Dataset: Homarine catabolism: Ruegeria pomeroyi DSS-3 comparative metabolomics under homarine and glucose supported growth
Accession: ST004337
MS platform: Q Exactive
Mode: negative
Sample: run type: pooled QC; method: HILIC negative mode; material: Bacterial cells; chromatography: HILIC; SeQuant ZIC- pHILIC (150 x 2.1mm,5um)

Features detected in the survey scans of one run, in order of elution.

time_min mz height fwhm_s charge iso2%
24.55 106.0159 7.8e4 2 - -
24.55 144.0193 6.2e4 10 - -
24.55 177.0409 1.6e5 75 - -
24.55 188.0570 1.0e5 34 - -
24.55 97.0112 6.1e4 33 - -
24.57 132.0291 8.5e4 25 - -
24.57 184.0719 7.5e4 19 - -
24.58 121.0283 7.0e4 4 - -
24.58 112.0027 3.1e5 1 - -
24.58 221.0674 1.1e5 49 - -
24.58 106.0157 7.7e4 1 - -
24.58 117.0293 7.6e4 4 - -
24.60 170.0562 1.5e5 61 - -
24.60 99.0551 1.1e5 76 - -
24.60 90.0183 9.1e4 5 - -
24.61 110.0428 2.4e5 20 - -
24.61 115.0500 1.6e5 71 - -
24.61 184.0356 5.9e4 3 - -
24.61 120.0191 4.1e5 22 - -
24.61 128.0341 4.0e5 48 - -
24.61 139.0138 1.9e5 61 - -
24.61 194.0564 1.5e5 64 - -
24.61 123.0298 1.3e5 4 - -
24.61 218.0678 8.5e4 30 - -
24.62 106.0157 6.0e4 2 - -
24.62 93.0194 6.8e4 2 - -
24.63 61.0176 1.7e5 1 - -
24.63 99.0268 1.2e5 54 - -
24.63 125.0708 7.3e4 42 - -
24.63 61.0169 3.5e5 1 - -
24.63 153.0295 3.0e5 66 - -
24.63 154.0612 2.7e5 70 - -
24.63 74.9925 6.3e4 21 - -
24.63 61.0027 6.1e4 4 - -
24.63 112.0266 6.0e4 33 - -
24.64 191.0567 2.4e5 76 - -
24.64 156.0404 1.6e5 61 - -
24.64 183.0403 7.3e4 41 - -
24.64 121.0283 7.3e4 3 - -
24.64 117.0293 7.3e4 10 - -
24.64 87.0074 3.5e5 45 - -
24.64 94.0034 3.4e5 57 - -
24.64 98.0347 3.2e5 38 - -
24.64 133.0396 2.8e5 48 - -
24.66 112.0027 3.1e5 1 - -
24.66 61.0169 2.9e5 2 - -
24.66 115.0137 2.6e5 55 - -
24.66 193.0723 2.0e5 76 - -
24.66 138.0185 9.2e4 63 - -
24.66 166.0249 9.0e4 55 - -
24.66 106.0159 7.7e4 3 - -
24.67 149.0346 2.5e5 67 - -
24.67 168.0405 2.5e5 65 - -
24.67 138.0662 2.3e5 28 - -
24.67 176.0457 2.3e5 76 - -
24.67 127.0137 2.2e5 28 - -
24.67 124.0140 1.6e5 3 - -
24.67 154.0247 1.4e5 55 - -
24.67 209.0674 1.2e5 61 - -
24.67 94.0398 1.0e5 45 - -
24.67 232.0836 8.7e4 19 - -
24.67 61.1153 6.3e4 8 - -
24.67 113.0232 6.0e4 6 - -
24.67 85.0394 2.9e5 70 - -
24.67 178.0249 6.1e4 26 - -
24.68 84.0271 2.3e5 33 - -
24.68 83.0318 7.2e4 69 - -
24.68 121.0283 7.0e4 4 - -
24.69 112.0027 3.3e5 2 - -
24.69 61.0169 3.2e5 2 - -
24.69 206.0677 8.7e4 10 - -
24.69 185.0561 6.5e4 40 - -
24.70 112.0391 2.6e5 24 - -
24.70 104.0241 1.5e5 71 - -
24.70 144.0291 1.3e5 54 - -
24.70 223.0831 7.0e4 51 - -
24.70 61.0168 2.1e5 2 - -
24.71 87.0438 1.2e5 89 - -
24.71 101.0595 1.3e5 70 - -
24.71 90.0183 1.1e5 14 - -
24.72 92.0322 1.2e5 75 - -
24.72 88.0391 1.1e5 85 - -
24.72 157.0609 9.1e4 30 - -
24.72 169.0245 7.9e4 18 - -
24.72 179.0566 2.5e5 75 1 -
24.72 112.0140 1.5e5 63 - -
24.72 122.0236 1.3e5 64 - -
24.73 121.0507 2.8e5 28 - -
24.73 61.0167 2.1e5 1 - -
24.73 117.0180 1.7e5 37 - -
24.73 100.9843 1.3e5 64 - -
24.73 106.0159 8.8e4 3 - -
24.73 121.0283 8.1e4 3 - -
24.73 97.0030 2.9e5 35 - -
24.73 80.0129 8.5e4 28 - -
24.73 214.0808 6.4e4 9 - -
24.74 99.0075 1.0e5 46 - -
24.74 195.0516 8.7e4 60 - -
24.74 123.0552 3.8e5 7 - -
24.74 173.0459 1.9e5 94 - -
24.74 124.0140 1.6e5 2 - -
24.74 119.0351 6.2e4 12 - -
24.76 112.0027 3.0e5 4 - -
24.76 123.0299 1.3e5 15 - -
24.76 115.0388 1.1e5 72 - -
24.76 123.0381 1.1e5 23 - -
24.76 155.0452 2.8e5 68 - -
24.76 126.0185 2.3e5 62 - -
24.76 124.0139 1.4e5 3 - -
24.76 208.0721 6.7e4 37 - -
24.77 61.0166 1.5e5 2 - -
24.77 106.0159 6.3e4 2 - -
24.77 82.0398 3.6e5 23 - -
24.78 112.0027 3.0e5 1 - -
24.78 61.0169 2.4e5 1 - -
24.78 102.0548 1.2e5 79 - -
24.80 96.0316 1.0e5 54 - -
24.80 117.0293 6.6e4 3 - -
24.80 121.0283 6.6e4 4 - -
24.81 64.0054 6.5e4 31 - -
24.81 174.0300 6.0e4 18 - -
24.81 190.0614 1.2e5 72 - -
24.81 96.0190 1.5e5 63 - -
24.81 196.0720 8.6e4 55 - -
24.82 112.0027 3.5e5 4 - -
24.82 104.0340 6.1e4 3 - -
24.83 61.0028 5.9e4 10 - -
24.83 162.0299 1.9e5 63 - -
24.85 128.0341 3.5e5 11 - -
24.85 89.0231 1.1e5 64 - -
24.86 120.0555 3.3e5 10 - -
24.86 112.0027 3.2e5 4 - -
24.86 115.0136 2.6e5 6 - -
24.86 180.0406 1.8e5 62 - -
24.87 141.0294 4.1e5 63 1 -
24.87 123.0552 4.0e5 9 - -
24.87 126.0297 3.7e5 24 - -
24.87 129.0294 3.3e5 15 - -
24.87 135.0188 3.1e5 63 - -
24.87 102.0184 3.1e5 58 - -
24.87 87.0187 2.6e5 26 - -
24.87 110.0428 2.5e5 20 1 91
24.87 143.0451 2.2e5 58 - -
24.87 109.0031 1.9e5 55 - -
24.87 61.0168 1.5e5 2 - -
24.87 130.0134 1.5e5 48 - -
24.87 151.0251 8.0e4 6 - -
24.87 106.0159 7.6e4 2 - -
24.87 118.0134 6.2e4 2 - -
24.87 100.0391 3.6e5 14 - -
24.87 101.0343 2.8e5 69 - -
24.87 124.0140 1.8e5 2 - -
24.87 165.0407 1.7e5 54 - -
24.87 137.0538 1.2e5 16 - -
24.87 181.0723 9.0e4 10 - -
24.87 128.0090 8.2e4 21 - -
24.87 192.0407 8.2e4 14 - -
24.87 178.0613 2.7e5 75 - -
24.87 167.0564 1.1e5 63 - -
24.87 207.0517 8.5e4 20 - -
24.87 159.0401 8.4e4 29 - -
24.87 131.0451 7.4e4 10 - -
24.87 84.0442 6.5e4 7 - -
24.88 84.0190 3.2e5 24 - -
24.88 89.0132 2.1e5 76 - -
24.88 121.0031 1.0e5 61 - -
24.88 142.0611 8.2e4 26 - -
24.88 96.0442 6.4e4 6 - -
24.88 192.0771 6.4e4 10 - -
24.89 165.0296 1.1e5 51 - -
24.89 151.0138 8.7e4 4 - -
24.89 140.0342 8.4e4 55 - -
24.89 68.9945 8.0e4 57 - -
24.90 76.0027 3.9e5 55 - -
24.90 94.9921 4.1e5 1 - -
24.90 124.0139 1.4e5 2 - -
24.91 92.0492 9.7e4 142 - -
24.92 106.0160 8.6e4 3 - -
24.93 112.0027 2.9e5 3 - -
24.94 61.0173 1.2e5 2 - -
24.94 91.0208 8.8e4 11 - -
24.94 61.0166 1.5e5 2 - -
24.94 123.0552 3.6e5 2 - -
24.94 167.0453 1.8e5 65 - -
24.94 123.0298 1.2e5 2 - -
24.94 126.0378 8.3e4 20 - -
24.94 153.0408 6.9e4 6 - -
24.95 111.0551 3.1e5 3 - -
24.95 151.0502 2.5e5 75 - -
24.95 85.0282 9.6e4 76 - -
24.95 141.0658 8.9e4 71 - -
24.95 131.0452 6.1e4 1 - -
24.95 124.0140 2.2e5 3 - -
24.95 118.0035 9.0e4 2 - -
